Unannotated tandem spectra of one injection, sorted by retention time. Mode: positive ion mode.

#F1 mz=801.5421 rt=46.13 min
[184.050]=73
[185.005]=22
[219.058]=81
[509.285]=14
[708.611]=13
[712.045]=20
[714.358]=16
[742.441]=45
[745.902]=13
[756.800]=13
[757.631]=13
[783.633]=93
[784.531]=100
[793.197]=15

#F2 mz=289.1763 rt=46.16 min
[106.131]=20
[123.063]=11
[171.171]=8
[175.090]=6
[177.096]=11
[188.934]=8
[193.198]=5
[207.066]=7
[228.220]=21
[230.175]=17
[247.219]=13
[253.716]=14
[261.114]=14
[271.240]=100

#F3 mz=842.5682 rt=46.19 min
[262.284]=10
[304.113]=11
[500.570]=100
[518.585]=22
[564.148]=12
[622.358]=10
[648.561]=33
[655.535]=12
[671.745]=18
[680.617]=75
[755.585]=19
[806.941]=13
[816.730]=11
[825.719]=16

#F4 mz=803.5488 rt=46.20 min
[183.991]=18
[185.035]=4
[203.168]=6
[204.065]=4
[219.089]=100
[220.074]=76
[221.139]=15
[618.684]=5
[729.644]=11
[730.470]=14
[784.672]=4
[785.925]=67
[786.587]=79

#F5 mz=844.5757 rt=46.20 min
[184.071]=100
[191.831]=5
[195.000]=7
[219.171]=11
[262.248]=11
[263.254]=7
[398.742]=5
[531.226]=5
[652.127]=5
[674.444]=5
[695.694]=5
[696.052]=4
[775.505]=5
[786.985]=5

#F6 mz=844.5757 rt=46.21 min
[184.100]=5
[426.304]=4
[659.625]=100
[672.632]=18
[732.444]=6
[757.567]=5
[759.591]=5
[784.669]=9
[785.634]=9
[788.555]=62
[810.074]=4
[812.544]=5
[826.609]=6
[831.412]=8

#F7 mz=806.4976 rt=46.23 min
[152.005]=8
[219.171]=6
[241.153]=6
[370.169]=30
[588.333]=20
[589.335]=2
[806.496]=100

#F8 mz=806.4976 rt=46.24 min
[241.090]=7
[370.130]=50
[588.351]=100

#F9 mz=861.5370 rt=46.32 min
[505.266]=19
[519.629]=10
[523.348]=26
[537.808]=15
[593.336]=8
[604.439]=10
[633.511]=14
[655.205]=32
[733.411]=16
[805.372]=39
[829.626]=15
[843.350]=100
[844.208]=14

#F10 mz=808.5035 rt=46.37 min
[152.005]=7
[153.008]=1
[219.171]=3
[220.175]=3
[241.153]=3
[242.156]=2
[243.160]=1
[370.169]=11
[371.172]=13
[372.174]=5
[588.333]=2
[589.335]=8
[590.339]=10
[808.503]=100

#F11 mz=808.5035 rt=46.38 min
[241.088]=8
[242.083]=6
[370.175]=42
[371.166]=51
[372.143]=20
[588.362]=22
[589.379]=87
[590.367]=100
[749.486]=5

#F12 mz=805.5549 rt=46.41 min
[241.157]=6
[370.147]=54
[588.331]=100

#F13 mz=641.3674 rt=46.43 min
[195.117]=58
[227.787]=35
[274.116]=28
[354.999]=25
[399.994]=26
[455.328]=23
[458.861]=23
[468.546]=25
[508.036]=28
[517.588]=100
[523.926]=29
[567.658]=30
[623.298]=62
[624.280]=31

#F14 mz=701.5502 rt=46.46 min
[183.982]=100
[518.534]=13
[641.409]=12
[642.537]=91
[643.550]=22
[683.655]=15

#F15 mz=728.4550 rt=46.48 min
[184.097]=100
[365.197]=10
[404.408]=21
[465.344]=9
[511.528]=20
[541.264]=7
[547.586]=13
[669.572]=23
[672.510]=29
[687.459]=32
[709.455]=16
[710.716]=21

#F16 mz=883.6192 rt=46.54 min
[282.993]=100
[601.561]=45
[623.571]=98
[641.595]=9
[665.440]=6

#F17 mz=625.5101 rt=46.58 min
[91.053]=28
[93.069]=23
[95.084]=45
[97.100]=20
[105.069]=22
[109.100]=28
[119.084]=33
[121.100]=37
[133.099]=28
[135.115]=22
[203.176]=25
[265.249]=16
[339.285]=100
[625.509]=45

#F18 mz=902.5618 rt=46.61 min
[543.329]=8
[663.941]=8
[684.475]=18
[717.573]=14
[839.277]=8
[840.486]=8
[842.400]=38
[843.561]=44
[847.478]=14
[853.532]=9
[867.557]=7
[884.278]=37
[885.722]=37
[902.550]=100

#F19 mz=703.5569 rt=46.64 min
[183.994]=100
[184.980]=22
[186.020]=10
[485.289]=5
[644.516]=5
[685.626]=22

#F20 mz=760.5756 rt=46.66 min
[183.969]=100
[476.471]=8
[482.422]=10
[572.523]=9
[575.569]=7
[620.349]=8
[686.350]=6
[696.606]=9
[742.616]=14
[743.598]=5

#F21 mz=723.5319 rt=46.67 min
[146.980]=14
[540.467]=100
[664.458]=37

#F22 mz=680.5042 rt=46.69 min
[184.071]=100
[185.074]=28
[186.075]=13

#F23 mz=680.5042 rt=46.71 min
[184.000]=100
[185.034]=27
[186.092]=15
[262.198]=4
[662.413]=6
[663.496]=5

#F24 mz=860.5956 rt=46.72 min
[404.319]=41
[514.451]=32
[575.274]=24
[594.613]=13
[675.661]=14
[698.516]=18
[701.705]=16
[724.723]=16
[757.221]=23
[773.651]=96
[801.721]=99
[819.917]=21
[842.739]=100
[843.695]=20

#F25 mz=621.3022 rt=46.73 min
[147.115]=5
[159.078]=5
[215.140]=12
[223.048]=13
[243.171]=4
[244.994]=3
[271.202]=24
[279.110]=17
[335.172]=12
[377.086]=6
[433.148]=36
[453.116]=14
[509.177]=23
[621.300]=100

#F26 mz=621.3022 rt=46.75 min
[241.161]=8
[271.208]=11
[295.324]=4
[335.284]=12
[359.043]=4
[415.232]=5
[433.232]=44
[453.184]=5
[509.265]=35
[565.206]=100
[604.985]=4

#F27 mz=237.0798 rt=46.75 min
[116.967]=93
[134.977]=12
[195.033]=100
[237.080]=5

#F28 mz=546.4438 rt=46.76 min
[100.111]=100
[121.063]=5
[133.084]=18
[165.089]=5
[247.202]=6
[291.227]=10

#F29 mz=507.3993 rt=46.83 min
[184.026]=9
[235.116]=12
[250.249]=13
[265.229]=9
[299.205]=7
[301.231]=11
[307.193]=14
[388.122]=8
[409.315]=29
[434.438]=16
[436.123]=10
[448.371]=9
[489.596]=100
[490.287]=8

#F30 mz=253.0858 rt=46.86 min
[95.084]=14
[98.983]=7
[108.925]=92
[109.100]=14
[116.967]=66
[119.083]=7
[123.115]=12
[126.935]=13
[132.961]=30
[150.954]=18
[168.982]=100
[192.999]=16
[195.033]=64
[196.168]=9

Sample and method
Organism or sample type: Homo sapiens
Instrument: LTQ Orbitrap Velos
Preparation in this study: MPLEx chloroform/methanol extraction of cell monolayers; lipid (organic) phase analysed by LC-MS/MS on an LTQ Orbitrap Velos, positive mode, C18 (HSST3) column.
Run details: strain: Calu-3; time: 0 h; material: cultured lung cells, lipid extract; treatment: pandemic H1N1 influenza virus (Cal04); method: lipidomics LC-MS/MS, positive mode, C18 column, LTQ Orbitrap Velos; extract: MPLEx chloroform/methanol, organic phase (lipids)
Project: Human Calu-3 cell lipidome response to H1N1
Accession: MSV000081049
